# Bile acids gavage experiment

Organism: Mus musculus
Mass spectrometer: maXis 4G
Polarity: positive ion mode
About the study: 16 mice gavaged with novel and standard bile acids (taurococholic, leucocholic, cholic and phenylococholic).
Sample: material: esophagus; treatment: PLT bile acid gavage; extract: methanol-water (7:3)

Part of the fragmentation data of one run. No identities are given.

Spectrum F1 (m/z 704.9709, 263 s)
Intense, > 25 %: [260.106 / 644.011]
Moderate, 5–25 %: [84.083 / 86.100 / 102.061 / 129.105 / 136.083 / 157.095 / 186.123 / 187.146 / 201.122 / 208.091 / 214.156 / 215.137 / 229.118 / 358.160 / 372.190 / 373.189 / 384.178 / 495.270 / 587.665 / 645.017]

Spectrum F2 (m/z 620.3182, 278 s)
Intense, > 25 %: [477.990 / 540.000]
Moderate, 5–25 %: [135.008 / 145.066 / 269.935 / 274.935 / 306.074 / 331.946 / 333.151 / 376.842 / 393.974 / 413.976 / 415.979 / 433.985 / 455.980 / 475.977 / 478.987 / 481.304 / 519.998 / 541.009 / 558.017 / 559.014]

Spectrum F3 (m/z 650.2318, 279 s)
Intense, > 25 %: [554.247 / 555.249]
Moderate, 5–25 %: [240.130 / 556.256 / 558.234 / 572.257 / 573.274]
Faint, ≤ 5 %: [129.104 / 341.652]

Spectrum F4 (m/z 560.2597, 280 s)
Intense, > 25 %: [560.262]
Moderate, 5–25 %: [256.992 / 558.244]
Faint, ≤ 5 %: [224.002 / 292.890 / 319.905 / 330.060 / 337.246 / 337.278 / 345.868 / 379.340 / 427.105 / 433.040 / 504.210 / 507.243 / 522.191 / 522.225 / 540.277 / 554.251]

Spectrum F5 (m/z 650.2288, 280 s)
Intense, > 25 %: [554.246 / 555.244]
Moderate, 5–25 %: [556.251 / 572.251]
Faint, ≤ 5 %: [245.129]

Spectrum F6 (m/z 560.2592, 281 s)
Intense, > 25 %: [560.263]
Moderate, 5–25 %: [337.259 / 555.247 / 558.243]
Faint, ≤ 5 %: [99.048 / 107.088 / 135.010 / 238.887 / 254.150 / 272.170 / 313.136 / 370.878 / 408.876 / 410.132 / 413.911 / 456.266 / 504.226 / 522.256 / 524.229 / 525.245 / 528.222 / 554.244]

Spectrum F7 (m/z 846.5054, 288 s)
Intense, > 25 %: [86.102 / 102.059 / 104.056 / 201.087 / 217.081 / 233.093 / 235.094 / 243.080 / 261.089 / 288.118 / 306.131 / 576.231 / 807.993]
Moderate, 5–25 %: [106.052 / 120.087 / 129.104 / 173.093 / 205.100 / 300.156 / 362.137 / 405.200 / 477.158]

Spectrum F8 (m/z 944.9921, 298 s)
Intense, > 25 %: [86.102 / 273.118 / 608.812 / 945.000]
Moderate, 5–25 %: [162.088 / 170.096 / 186.089 / 198.128 / 201.120 / 213.165 / 218.117 / 228.146 / 288.124 / 292.149 / 300.681 / 343.140 / 386.200 / 514.267 / 608.336 / 609.308 / 645.011 / 797.909]

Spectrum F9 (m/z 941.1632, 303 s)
Intense, > 25 %: [119.055 / 129.065 / 159.077 / 185.163 / 186.089 / 187.139 / 203.110 / 233.094 / 273.121 / 274.120 / 275.165 / 283.187 / 399.154 / 460.179 / 481.236 / 585.288 / 587.814 / 593.994 / 599.329 / 736.782 / 780.774 / 818.240]

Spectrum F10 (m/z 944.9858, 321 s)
Intense, > 25 %: [86.102 / 120.084 / 159.090 / 230.083 / 944.987]
Moderate, 5–25 %: [84.087 / 104.057 / 121.089 / 160.092 / 190.082 / 199.172 / 201.128 / 207.113 / 273.098 / 373.116 / 399.193 / 400.180 / 459.739 / 468.196 / 549.322 / 608.812 / 837.352]

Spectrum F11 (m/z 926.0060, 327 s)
Intense, > 25 %: [922.010 / 923.017]
Moderate, 5–25 %: [229.120 / 660.288 / 924.013]
Faint, ≤ 5 %: [128.042 / 135.066 / 155.077 / 159.097 / 215.137 / 287.143 / 784.258 / 804.906 / 837.049]

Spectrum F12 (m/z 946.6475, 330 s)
Intense, > 25 %: [943.985]
Moderate, 5–25 %: [86.104 / 121.086 / 136.080 / 147.077 / 197.103 / 202.136 / 227.102 / 236.147 / 238.112 / 260.100 / 272.130 / 301.109 / 415.095 / 556.272 / 593.256 / 619.823 / 792.796 / 944.999]
Faint, ≤ 5 %: [145.054 / 390.230 / 759.364]

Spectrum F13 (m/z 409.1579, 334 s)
Intense, > 25 %: [409.158]
Moderate, 5–25 %: [93.078 / 96.020 / 192.989 / 242.007 / 251.091 / 266.970 / 268.877 / 281.139 / 316.841 / 318.916 / 360.825 / 368.885 / 370.868 / 370.897 / 399.256]
Faint, ≤ 5 %: [214.083 / 338.189]

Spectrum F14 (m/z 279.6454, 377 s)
Intense, > 25 %: [184.075 / 190.964]
Moderate, 5–25 %: [79.058 / 86.103 / 104.109 / 113.002 / 119.089 / 125.002 / 136.935 / 154.950 / 162.947 / 172.951 / 180.960 / 181.026 / 185.082 / 216.979 / 217.989 / 234.990 / 240.096]
Faint, ≤ 5 %: [155.926 / 167.027 / 208.974]

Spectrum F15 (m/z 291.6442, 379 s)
Intense, > 25 %: [125.004 / 184.075 / 190.965 / 198.966 / 216.977]
Moderate, 5–25 %: [86.103 / 104.109 / 105.114 / 149.017 / 162.948 / 178.003 / 181.026 / 183.033 / 210.917 / 210.963 / 214.961 / 219.046 / 228.982 / 231.963 / 237.132 / 239.137 / 240.103]

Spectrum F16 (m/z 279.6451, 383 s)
Intense, > 25 %: [104.111 / 184.075 / 216.980]
Moderate, 5–25 %: [112.993 / 125.002 / 131.004 / 136.935 / 149.014 / 154.945 / 162.952 / 163.018 / 172.954 / 181.026 / 185.076 / 190.964 / 192.958 / 198.968 / 210.968 / 228.977 / 240.098 / 246.988 / 258.039]

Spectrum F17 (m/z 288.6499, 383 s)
Intense, > 25 %: [184.074]
Moderate, 5–25 %: [102.091 / 112.994 / 119.089 / 125.002 / 131.091 / 140.983 / 149.011 / 162.948 / 185.077 / 188.918 / 189.022 / 198.963 / 214.944 / 216.980 / 228.939 / 228.976 / 237.989 / 240.093 / 252.960 / 256.015 / 270.964]

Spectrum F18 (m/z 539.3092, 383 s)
Intense, > 25 %: [104.111 / 483.247]
Moderate, 5–25 %: [146.985 / 184.075 / 337.275 / 484.249]

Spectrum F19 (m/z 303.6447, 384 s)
Intense, > 25 %: [104.111 / 184.075 / 190.964 / 216.978]
Moderate, 5–25 %: [86.102 / 91.059 / 105.072 / 112.995 / 125.004 / 131.004 / 149.014 / 162.947 / 167.026 / 172.952 / 181.028 / 185.078 / 198.967 / 210.969 / 228.976 / 240.096 / 246.988 / 258.037]

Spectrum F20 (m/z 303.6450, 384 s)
Intense, > 25 %: [104.110 / 184.075 / 216.979]
Moderate, 5–25 %: [86.102 / 91.060 / 112.994 / 125.003 / 131.007 / 136.935 / 149.016 / 162.948 / 167.025 / 172.955 / 185.082 / 190.962 / 198.970 / 210.969 / 228.979 / 240.103 / 244.026 / 246.991 / 254.993]

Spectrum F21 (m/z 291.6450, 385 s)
Intense, > 25 %: [104.110 / 149.014 / 184.074 / 216.979]
Moderate, 5–25 %: [86.100 / 95.090 / 98.989 / 105.072 / 112.996 / 125.001 / 131.007 / 136.933 / 154.941 / 172.948 / 180.959 / 185.075 / 190.962 / 192.959 / 198.970 / 210.967 / 228.980 / 246.991]

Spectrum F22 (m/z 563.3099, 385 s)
Intense, > 25 %: [104.111 / 507.246]
Moderate, 5–25 %: [146.986 / 184.078 / 503.181 / 508.242 / 526.328 / 531.228]
Faint, ≤ 5 %: [105.112 / 473.196 / 502.338 / 521.202 / 551.353]

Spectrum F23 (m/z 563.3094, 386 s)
Intense, > 25 %: [104.110 / 507.244]
Moderate, 5–25 %: [86.102 / 184.079 / 258.051 / 383.213 / 390.330 / 463.218 / 471.699 / 473.202 / 503.182 / 505.218 / 507.164 / 520.336]
Faint, ≤ 5 %: [223.152 / 311.257 / 337.163 / 448.471 / 474.209 / 491.086]

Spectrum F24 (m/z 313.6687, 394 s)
Intense, > 25 %: [104.111 / 149.013 / 184.075 / 216.979 / 228.980]
Moderate, 5–25 %: [95.093 / 112.992 / 131.004 / 154.942 / 167.026 / 172.957 / 181.023 / 192.963 / 240.033 / 240.097 / 256.000 / 258.041]
Faint, ≤ 5 %: [139.032 / 163.015 / 171.014 / 190.969 / 254.999]

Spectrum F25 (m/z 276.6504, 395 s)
Intense, > 25 %: [86.103 / 104.112 / 184.074 / 216.979]
Moderate, 5–25 %: [98.990 / 112.992 / 131.004 / 149.016 / 162.949 / 172.954 / 185.076 / 190.963 / 195.916 / 198.964 / 210.965 / 214.941 / 217.987 / 226.011 / 228.975 / 231.959 / 240.114 / 256.003]

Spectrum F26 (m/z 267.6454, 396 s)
Intense, > 25 %: [104.111 / 184.074 / 190.965 / 216.979]
Moderate, 5–25 %: [86.102 / 112.994 / 125.002 / 131.005 / 136.934 / 149.015 / 154.943 / 162.950 / 167.025 / 172.954 / 180.959 / 198.969 / 208.976 / 228.980 / 244.026 / 246.988]
Faint, ≤ 5 %: [185.072 / 210.969]

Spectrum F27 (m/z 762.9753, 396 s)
Intense, > 25 %: [104.112 / 184.073 / 518.320]
Moderate, 5–25 %: [105.114 / 135.004 / 496.353 / 519.323]
Faint, ≤ 5 %: [459.254 / 515.319 / 760.576]

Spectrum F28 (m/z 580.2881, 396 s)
Intense, > 25 %: [104.111]
Moderate, 5–25 %: [180.961 / 184.074 / 198.972 / 216.979 / 228.983 / 240.100 / 254.998 / 312.055 / 314.058 / 419.179 / 437.190 / 449.195 / 467.209 / 475.208 / 478.267 / 534.280 / 535.290 / 580.285]
Faint, ≤ 5 %: [105.115 / 195.001 / 496.261]

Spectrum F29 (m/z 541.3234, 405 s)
Intense, > 25 %: [104.111 / 485.263]
Moderate, 5–25 %: [146.985 / 486.264]
Faint, ≤ 5 %: [424.471]

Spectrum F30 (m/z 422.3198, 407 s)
Intense, > 25 %: [335.186 / 353.196]
Moderate, 5–25 %: [84.051 / 87.104 / 91.064 / 99.048 / 104.111 / 184.075 / 206.757 / 216.978 / 220.049 / 237.085 / 317.179 / 335.238 / 336.192 / 354.201]
Faint, ≤ 5 %: [178.966 / 200.996 / 217.072 / 236.943 / 273.096 / 344.194]

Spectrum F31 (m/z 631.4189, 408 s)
Intense, > 25 %: [335.188 / 353.198]
Moderate, 5–25 %: [317.179 / 336.191 / 354.198]

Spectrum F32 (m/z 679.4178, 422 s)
Intense, > 25 %: [341.179 / 359.188 / 377.195]
Moderate, 5–25 %: [360.190 / 361.192 / 378.196]
Faint, ≤ 5 %: [342.180]

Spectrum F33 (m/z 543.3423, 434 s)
Intense, > 25 %: [104.111 / 487.277]
Moderate, 5–25 %: [86.102 / 146.985 / 488.283]

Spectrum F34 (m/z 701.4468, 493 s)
Intense, > 25 %: [184.074 / 373.209]
Moderate, 5–25 %: [339.286 / 374.210]

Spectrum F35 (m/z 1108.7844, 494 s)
Intense, > 25 %: [780.552 / 781.559 / 782.556 / 783.569]
Moderate, 5–25 %: [135.004 / 555.266 / 697.496 / 721.492 / 734.584 / 749.762 / 781.463 / 782.719 / 808.569]
Faint, ≤ 5 %: [722.478]

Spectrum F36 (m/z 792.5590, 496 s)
Intense, > 25 %: [184.076]
Moderate, 5–25 %: [146.985 / 185.077 / 219.059 / 235.103 / 291.158 / 339.299 / 605.554 / 789.096]
Faint, ≤ 5 %: [173.132 / 184.036 / 186.074 / 187.158 / 539.130 / 606.553 / 607.467 / 613.102 / 655.561]

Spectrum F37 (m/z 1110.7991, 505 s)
Intense, > 25 %: [780.547 / 781.551]
Moderate, 5–25 %: [135.011 / 183.064 / 246.097 / 364.199 / 598.489 / 626.473 / 719.508 / 721.395 / 721.469 / 749.511 / 782.568 / 783.571 / 805.546 / 808.587]

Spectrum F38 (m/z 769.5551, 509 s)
Intense, > 25 %: [184.073]
Moderate, 5–25 %: [141.088 / 151.118 / 173.112 / 180.071 / 184.048 / 288.913 / 296.142 / 349.177 / 351.170 / 360.858 / 383.164 / 478.308 / 504.339 / 624.499 / 625.534 / 626.522 / 627.540 / 628.533 / 628.569 / 758.597 / 766.530]

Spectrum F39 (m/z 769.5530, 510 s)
Intense, > 25 %: [184.075]
Moderate, 5–25 %: [133.089 / 185.075 / 625.512 / 626.521 / 627.534 / 628.527 / 758.565 / 760.588 / 766.584 / 767.602]
Faint, ≤ 5 %: [186.084 / 293.192 / 309.152 / 629.550]

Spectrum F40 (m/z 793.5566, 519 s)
Intense, > 25 %: [184.074]
Moderate, 5–25 %: [133.090 / 141.085 / 185.077 / 186.076 / 199.090 / 315.011 / 315.181 / 497.342 / 605.565 / 653.561 / 654.555 / 721.488 / 756.539 / 758.562 / 780.561 / 781.557]
Faint, ≤ 5 %: [115.114 / 209.080 / 332.195 / 335.245 / 789.626]

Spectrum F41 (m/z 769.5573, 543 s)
Intense, > 25 %: [184.075]
Moderate, 5–25 %: [135.003 / 161.120 / 213.111 / 325.165 / 368.181 / 468.861 / 625.520 / 626.524 / 627.526 / 629.570 / 758.565 / 759.574 / 760.555 / 760.597 / 766.554]
Faint, ≤ 5 %: [170.117 / 331.271 / 342.292 / 406.333 / 711.462 / 734.561]

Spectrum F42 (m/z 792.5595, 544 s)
Intense, > 25 %: [184.073]
Moderate, 5–25 %: [185.080 / 186.078 / 605.549 / 606.551 / 758.589 / 780.572 / 781.552 / 788.600 / 790.562]
Faint, ≤ 5 %: [143.016 / 147.098 / 189.154 / 295.157 / 375.239 / 385.228 / 462.273 / 783.571 / 789.610]

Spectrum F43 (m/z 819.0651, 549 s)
Intense, > 25 %: [184.074]
Moderate, 5–25 %: [125.004 / 185.079 / 191.128 / 804.564 / 815.697]
Faint, ≤ 5 %: [103.082 / 175.092 / 195.009 / 479.340 / 816.719]

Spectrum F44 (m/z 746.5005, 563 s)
Intense, > 25 %: [184.073]
Moderate, 5–25 %: [95.055 / 112.119 / 115.073 / 123.046 / 125.005 / 143.111 / 164.013 / 177.112 / 185.077 / 198.081 / 215.176 / 226.954 / 264.261 / 270.980 / 310.295 / 317.203 / 326.066 / 330.995 / 457.311 / 605.440 / 654.618]

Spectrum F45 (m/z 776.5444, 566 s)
Intense, > 25 %: [146.982 / 184.074 / 597.489 / 721.481]
Moderate, 5–25 %: [86.101 / 123.046 / 135.010 / 164.010 / 185.076 / 205.143 / 205.196 / 294.317 / 385.270 / 386.270 / 387.287 / 575.488 / 576.940 / 595.479 / 598.486 / 721.417 / 722.465 / 774.532]

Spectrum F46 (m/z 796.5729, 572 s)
Intense, > 25 %: [184.073]
Moderate, 5–25 %: [146.984 / 164.010 / 185.074 / 721.441 / 745.471]
Faint, ≤ 5 %: [782.562]

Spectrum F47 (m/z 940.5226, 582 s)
Intense, > 25 %: [481.282 / 482.284 / 804.545 / 805.544]
Moderate, 5–25 %: [220.042 / 249.114 / 406.250 / 483.255 / 483.291 / 524.323 / 550.512 / 621.507 / 745.526 / 802.539 / 806.562 / 808.570 / 872.522]
Faint, ≤ 5 %: [123.039 / 306.137 / 367.175 / 471.237 / 743.464]

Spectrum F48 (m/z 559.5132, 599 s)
Intense, > 25 %: [559.512]
Moderate, 5–25 %: [181.086 / 409.211 / 557.430]
Faint, ≤ 5 %: [135.006 / 139.040 / 238.099 / 312.873 / 374.207 / 381.184 / 388.301 / 499.253 / 501.410]

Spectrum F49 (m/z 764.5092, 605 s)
Intense, > 25 %: [184.074]
Moderate, 5–25 %: [117.090 / 158.967 / 164.012 / 185.077 / 186.074 / 307.232 / 359.203 / 605.538 / 623.489 / 623.518 / 624.513 / 625.502 / 675.986 / 707.502]
Faint, ≤ 5 %: [107.091 / 151.044 / 155.018 / 183.152 / 285.222 / 631.421 / 719.466]

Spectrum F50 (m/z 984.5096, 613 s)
Intense, > 25 %: [780.551 / 781.553 / 782.569 / 804.550]
Moderate, 5–25 %: [123.046 / 146.985 / 158.968 / 226.950 / 270.974 / 294.945 / 295.157 / 315.000 / 323.149 / 587.547 / 621.490 / 721.478 / 745.493 / 783.568 / 805.550 / 806.580 / 828.543 / 848.541]

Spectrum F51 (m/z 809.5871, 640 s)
Intense, > 25 %: [184.074]
Moderate, 5–25 %: [86.102 / 135.002 / 146.984 / 185.076 / 622.484 / 747.487]
Faint, ≤ 5 %: [539.282 / 621.481 / 805.570 / 806.560]

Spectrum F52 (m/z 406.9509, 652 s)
Intense, > 25 %: [135.006]
Moderate, 5–25 %: [136.009 / 179.104 / 181.081 / 193.087 / 205.042 / 237.107 / 269.069 / 295.146 / 349.149 / 349.190 / 351.186 / 405.275]
Faint, ≤ 5 %: [90.986 / 123.047 / 132.992 / 134.022 / 175.067 / 175.116 / 185.137 / 202.991 / 203.036]

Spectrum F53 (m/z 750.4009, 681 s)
Intense, > 25 %: [709.378 / 710.386 / 711.378]
Moderate, 5–25 %: [135.009 / 226.952 / 270.974 / 712.392]

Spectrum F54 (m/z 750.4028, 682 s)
Intense, > 25 %: [709.381 / 710.388 / 711.384]
Moderate, 5–25 %: [709.312 / 712.387]
Faint, ≤ 5 %: [226.955]

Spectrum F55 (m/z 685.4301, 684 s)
Intense, > 25 %: [685.434]
Moderate, 5–25 %: [99.047 / 123.044 / 135.120 / 149.986 / 175.033 / 176.068 / 179.068 / 181.087 / 251.117 / 253.094 / 255.111 / 265.104 / 267.092 / 283.114 / 287.054 / 293.131 / 317.206 / 321.170 / 339.137 / 362.208 / 617.516]

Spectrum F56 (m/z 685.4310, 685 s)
Intense, > 25 %: [685.433]
Moderate, 5–25 %: [103.019 / 109.028 / 123.043 / 135.010 / 137.006 / 177.089 / 181.098 / 209.075 / 223.094 / 226.950 / 248.938 / 270.972 / 277.134 / 309.148 / 317.207 / 381.188 / 385.173 / 416.066 / 425.238 / 433.384 / 495.266]

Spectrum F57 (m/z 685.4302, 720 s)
Intense, > 25 %: [685.432]

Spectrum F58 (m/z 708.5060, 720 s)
Intense, > 25 %: [495.262 / 551.326 / 552.327 / 607.387 / 608.389 / 663.455 / 664.459]
Moderate, 5–25 %: [341.208 / 439.196 / 496.257 / 609.400 / 665.454 / 708.507]
Faint, ≤ 5 %: [135.001 / 277.149]

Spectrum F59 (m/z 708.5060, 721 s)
Intense, > 25 %: [495.263 / 551.326 / 552.327 / 607.388 / 608.390 / 663.451 / 664.457]
Moderate, 5–25 %: [439.203 / 496.264 / 609.396 / 665.454]
Faint, ≤ 5 %: [341.206 / 342.210 / 553.328]

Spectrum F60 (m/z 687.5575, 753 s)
Intense, > 25 %: [317.209 / 685.435 / 685.552]
Moderate, 5–25 %: [318.211 / 319.212 / 687.560]
Faint, ≤ 5 %: [270.980 / 325.165]
